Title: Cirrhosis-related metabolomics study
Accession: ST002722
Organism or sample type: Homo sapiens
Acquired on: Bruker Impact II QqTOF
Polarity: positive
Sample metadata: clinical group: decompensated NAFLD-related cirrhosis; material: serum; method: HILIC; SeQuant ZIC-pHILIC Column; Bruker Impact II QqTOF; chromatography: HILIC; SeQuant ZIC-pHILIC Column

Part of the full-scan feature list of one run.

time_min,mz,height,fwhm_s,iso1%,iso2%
27.75,183.1371,4.8e2,3,-,-
27.76,255.2310,5.0e2,6,-,-
27.77,435.2521,5.3e2,13,-,-
27.78,663.4582,4.6e2,3,-,-
27.78,214.1807,6.1e2,5,-,-
27.81,313.1436,1.2e3,34,-,-
27.81,209.1541,4.9e2,4,-,-
27.81,131.1179,4.8e2,7,-,-
27.81,681.4846,7.6e2,46,-,-
27.81,98.9745,4.9e2,7,-,-
27.82,311.2000,8.8e2,15,-,-
27.82,272.9689,5.4e2,8,-,-
27.82,205.0847,5.0e2,9,-,-
27.84,663.4485,5.3e2,4,-,-
27.86,251.1814,1.1e3,9,-,-
27.86,432.2370,5.9e2,5,-,-
27.88,428.2764,7.0e2,22,-,-
27.88,155.1059,6.7e2,3,-,-
27.88,255.2300,5.1e2,9,-,-
27.91,229.1792,5.9e2,6,-,-
27.93,214.1805,7.0e2,7,-,-
27.93,294.2043,4.5e2,9,-,-
27.94,209.1539,5.4e2,4,-,-
27.95,191.1638,7.6e2,4,-,-
27.95,393.2408,6.8e2,10,-,-
27.95,155.1072,5.2e2,4,-,-
27.96,131.1176,7.0e2,12,-,-
27.98,109.1014,6.9e2,32,-,-
27.99,415.2127,6.9e2,28,-,-
27.99,222.1468,4.8e2,3,-,-
28.01,221.1167,4.4e2,5,-,-
28.03,297.2781,1.1e3,6,-,-
28.03,435.2496,5.7e2,5,-,-
28.05,205.0858,5.7e2,8,-,-
28.06,115.1116,5.0e2,6,-,-
28.07,214.1810,6.5e2,9,-,-
28.07,411.2502,6.1e2,20,-,-
28.07,183.1371,4.5e2,7,-,-
28.08,272.9684,8.7e2,21,-,-
28.09,98.9756,5.8e2,8,-,-
